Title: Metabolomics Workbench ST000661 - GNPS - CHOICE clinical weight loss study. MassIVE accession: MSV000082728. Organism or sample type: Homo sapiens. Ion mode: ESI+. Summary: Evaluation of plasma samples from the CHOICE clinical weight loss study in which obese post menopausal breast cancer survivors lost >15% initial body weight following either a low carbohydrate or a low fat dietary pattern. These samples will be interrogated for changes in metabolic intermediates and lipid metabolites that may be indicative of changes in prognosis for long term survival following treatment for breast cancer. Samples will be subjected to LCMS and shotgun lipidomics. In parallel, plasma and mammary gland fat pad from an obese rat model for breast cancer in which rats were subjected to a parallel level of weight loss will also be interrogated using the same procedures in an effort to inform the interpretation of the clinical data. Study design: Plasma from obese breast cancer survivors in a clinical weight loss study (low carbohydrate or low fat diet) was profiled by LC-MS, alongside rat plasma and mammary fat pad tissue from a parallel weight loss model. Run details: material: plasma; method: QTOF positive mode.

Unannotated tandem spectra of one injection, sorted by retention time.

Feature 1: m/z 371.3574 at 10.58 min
(371.3583;100)
(195.0359;86)
(116.9685;42)
(329.0077;24)
(310.9965;17)
(268.9510;9)
(184.8561;8)
(266.9986;6)
(353.0420;6)
(355.0709;6)
(162.1362;6)
(148.1212;4)
(134.9791;4)
(161.1281;4)
(136.1203;4)
(295.0018;3)
(149.1259;3)
(81.0717;3)
(221.2138;3)
(252.9591;3)
(176.1507;3)
(135.1189;2)

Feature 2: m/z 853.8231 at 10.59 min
(579.5245;100)
(580.5264;82)
(553.5083;49)
(578.5201;45)
(554.5103;42)
(552.5021;28)
(577.5140;13)
(551.5015;8)
(836.7615;4)
(851.0962;3)
(265.2522;3)
(581.5343;3)
(240.2427;2)
(608.5547;2)
(607.5547;2)
(266.2545;2)
(577.7106;2)

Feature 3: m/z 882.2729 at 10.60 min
(577.5140;100)
(603.5300;91)
(575.4997;21)
(579.5253;21)
(599.4998;19)
(265.2524;17)
(625.5135;13)
(605.5399;10)
(578.5404;10)
(339.2871;9)
(876.8027;8)
(239.2355;7)
(878.9396;6)
(580.5233;5)
(313.2736;5)
(247.2395;5)
(601.6177;4)

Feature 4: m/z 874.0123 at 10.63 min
(576.5056;100)
(600.5020;78)
(591.5248;58)
(575.4989;57)
(574.4899;56)
(599.5007;52)
(870.7493;50)
(856.7368;32)
(577.5276;28)
(870.7979;23)
(573.4919;20)
(601.5123;18)
(616.6248;15)
(602.5305;13)
(602.5086;12)
(591.5688;12)
(856.7670;9)
(578.5221;8)
(264.2727;8)
(603.5287;5)
(600.5349;5)
(261.2215;5)

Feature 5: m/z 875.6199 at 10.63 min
(577.5198;100)
(576.5059;77)
(575.5039;77)
(578.5198;66)
(603.5334;57)
(602.5199;49)
(601.5248;34)
(857.7066;22)
(873.7812;13)
(340.3202;8)
(858.7615;8)
(578.5558;8)
(603.5773;5)
(602.5519;5)
(601.5551;5)
(579.5452;5)
(799.6260;3)
(591.5276;3)

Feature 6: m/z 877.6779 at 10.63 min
(578.5214;100)
(604.5359;70)
(577.5179;63)
(603.5333;39)
(576.5057;13)
(580.5348;12)
(575.5019;8)
(579.5355;7)
(860.7759;4)
(606.5526;3)
(265.2523;2)
(875.0222;2)

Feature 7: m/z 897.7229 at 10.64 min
(897.7348;100)
(881.7587;91)
(577.5181;7)
(625.5104;6)
(264.2701;6)
(599.4885;6)
(614.6200;5)
(615.6271;5)
(603.5604;4)
(599.5106;4)
(265.2767;3)
(575.5146;3)

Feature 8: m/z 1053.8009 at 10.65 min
(1053.7928;100)
(195.0357;95)
(1002.8055;11)
(986.7459;5)
(116.9723;4)

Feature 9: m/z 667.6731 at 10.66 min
(370.3552;100)
(369.3515;73)
(161.1327;4)
(147.1172;4)
(135.1174;3)
(243.2111;2)
(175.1479;2)

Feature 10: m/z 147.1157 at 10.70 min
(147.1185;100)
(105.0710;26)
(77.0400;26)
(67.0642;25)
(119.0867;19)
(65.0464;17)
(91.0559;14)
(105.0819;14)
(79.0561;14)
(103.0565;9)
(117.0720;8)
(55.0581;7)
(91.0609;3)
(81.0728;2)

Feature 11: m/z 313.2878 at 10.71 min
(313.2866;100)
(91.0560;23)
(149.0211;15)
(175.1494;11)
(159.1224;9)
(133.1054;6)
(119.0876;6)
(229.1935;5)
(93.0687;5)

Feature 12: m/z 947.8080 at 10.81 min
(947.7982;100)
(605.5471;30)
(603.5324;24)
(631.5635;11)
(577.5162;10)
(265.2510;2)
(59.0647;2)
(607.5663;2)
(341.3052;1)
(904.8312;1)
(944.8657;1)
(648.6050;1)
(267.2671;1)
(645.5726;1)
(339.2879;1)
(887.7963;1)
(623.5023;1)
